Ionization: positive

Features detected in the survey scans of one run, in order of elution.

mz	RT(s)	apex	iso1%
117.960	755	1.3e1	-
480.313	755	1.0e1	-
114.971	755	7.0e0	-
512.421	755	1.9e1	-
556.432	755	1.0e1	-
154.974	756	2.3e1	-
110.521	756	7.1e0	-
158.965	756	4.8e1	-
115.964	757	2.9e1	-
335.267	757	2.1e1	-
469.390	757	6.8e0	-
109.523	757	6.1e0	-
112.964	758	1.2e1	-
429.326	758	1.3e1	-
102.010	758	7.0e0	-
188.976	758	6.1e0	-
140.958	759	1.3e1	-
110.018	760	3.6e1	-
223.993	760	1.9e1	-
108.963	760	1.0e1	-
140.999	760	2.9e1	-
128.954	760	1.7e1	-
438.374	760	6.1e0	-
130.011	761	1.1e1	-
243.882	761	1.6e1	-
149.988	761	6.1e0	-
473.351	762	1.8e1	-
424.360	762	1.2e1	-
142.992	762	8.1e0	-
114.014	762	6.1e0	-
112.517	762	2.4e1	-
335.259	763	2.4e1	-
101.072	763	1.2e1	-
182.966	763	3.8e1	-
451.361	763	1.6e1	-
140.956	763	1.6e1	-
130.968	764	1.3e1	-
509.282	764	1.1e1	-
124.954	764	6.7e0	-
144.979	764	1.2e1	-
424.369	764	1.1e1	-
149.956	764	8.1e0	-
158.007	765	1.8e1	-
286.908	765	1.0e1	-
363.313	766	1.4e1	-
512.414	766	1.2e1	-
468.384	766	2.5e1	-
223.991	766	2.1e1	-
101.067	766	1.3e1	-
101.505	766	1.0e1	-
143.960	767	4.8e1	-
154.975	767	2.5e1	16
101.012	767	8.9e0	-
110.516	767	8.1e0	-
565.217	768	7.1e0	-
145.955	768	2.4e1	-
112.519	768	2.3e1	-
149.022	768	9.1e0	-
101.073	769	1.4e1	-
185.991	769	6.1e0	-
354.932	769	5.1e0	-
142.991	769	1.5e1	-
512.403	770	1.0e1	-
100.957	770	8.1e0	-
243.888	770	1.9e1	-
438.376	770	1.0e1	-
114.974	770	9.1e0	-
112.087	770	8.1e0	-
429.323	771	3.5e1	-
141.987	771	3.4e1	-
241.882	771	2.5e1	-
286.897	771	6.1e0	-
182.968	772	3.2e1	-
113.017	772	2.9e1	-
144.977	772	1.6e1	-
138.971	772	1.2e1	-
429.315	773	2.6e1	-
100.011	774	1.5e1	-
385.299	775	2.5e1	-
126.966	775	7.1e0	-
223.985	775	2.5e1	-
108.021	776	7.1e0	-
158.001	776	1.3e1	-
167.993	776	7.1e0	-
113.966	777	3.5e1	-
145.958	777	2.1e1	-
363.306	777	1.6e1	-
711.463	777	1.2e1	-
186.970	777	4.1e1	-
101.071	777	1.4e1	-
408.367	777	1.3e1	-
143.958	778	3.9e1	-
124.957	778	6.6e0	-
114.017	778	1.1e1	-
138.966	778	1.1e1	-
357.265	778	7.1e0	-
143.962	779	4.8e1	-
140.999	779	3.7e1	-
128.954	780	2.1e1	-
429.322	780	1.7e1	-
125.963	780	1.3e1	-
142.988	781	1.9e1	-
101.509	781	1.3e1	-
424.359	781	1.0e1	-
100.014	781	1.7e1	-
364.337	781	1.2e1	-
473.152	781	6.1e0	-
284.902	782	9.1e0	-
115.966	782	3.2e1	-
195.992	782	1.1e1	-
531.398	783	2.9e1	-
101.011	783	7.0e0	-
153.967	784	1.3e1	-
550.415	784	9.1e0	-
363.322	784	9.1e0	-
101.070	784	1.9e1	-
549.402	785	1.3e1	-
531.403	785	3.4e1	-
241.888	785	2.3e1	-
873.523	785	1.7e1	-
128.947	785	1.1e1	-
465.723	785	1.1e1	93
101.506	786	1.1e1	-
163.986	786	9.5e0	-
159.968	786	7.1e0	-
146.984	786	5.1e0	-
526.432	787	7.1e0	-
161.974	787	6.1e0	-
223.992	787	2.5e1	-
619.440	788	8.6e0	-
101.007	788	8.1e0	-
130.972	788	6.6e0	-
100.012	788	1.3e1	-
156.991	788	1.3e1	-
256.919	788	9.1e0	-
407.324	788	7.1e0	-
110.522	788	6.1e0	-
590.416	789	1.1e1	-
112.518	789	3.0e1	-
113.963	789	3.0e1	-
115.966	789	3.0e1	-
341.272	789	1.2e1	-
140.994	790	3.5e1	-
445.316	790	6.1e0	-
350.325	790	9.1e0	-
101.075	791	1.5e1	-
178.988	791	1.1e1	-
109.517	791	7.1e0	-
113.968	791	2.9e1	-
128.952	791	1.6e1	-
242.885	791	7.1e0	-
154.972	793	1.8e1	-
111.980	793	8.1e0	-
117.960	794	1.4e1	-
366.376	794	1.4e1	-
101.068	794	1.3e1	-
130.966	794	9.1e0	-
102.505	795	6.1e0	-
112.960	795	6.0e0	-
385.296	796	1.2e1	-
101.011	796	9.9e0	-
111.984	796	8.4e0	-
130.013	796	8.0e0	-
143.959	797	4.3e1	-
313.905	797	9.1e0	-
337.270	798	3.7e1	-
113.967	798	2.8e1	-
487.330	798	1.8e1	-
124.955	798	9.7e0	-
163.991	798	9.1e0	-
115.967	798	3.5e1	-
113.017	798	3.4e1	-
256.918	798	1.6e1	-
487.363	798	1.4e1	-
178.994	799	1.1e1	-
144.986	799	1.1e1	-
130.962	799	1.3e1	-
417.244	800	1.8e1	-
128.953	800	1.2e1	-
302.967	800	1.1e1	-
448.259	800	1.0e1	-
140.960	801	1.2e1	-
100.010	801	1.6e1	-
153.963	801	1.1e1	-
140.998	802	3.5e1	-
337.275	802	3.2e1	-
290.607	802	2.2e1	-
101.074	802	2.1e1	-
291.611	802	1.0e1	-
112.965	802	8.1e0	-
509.266	803	1.3e1	-
578.185	803	1.2e1	-
261.226	803	7.1e0	-
111.120	803	6.1e0	-
143.962	803	4.7e1	-
537.185	803	2.7e1	-
158.967	804	3.1e1	-
541.185	804	2.6e1	-
506.259	804	1.2e1	-
114.018	804	9.1e0	-
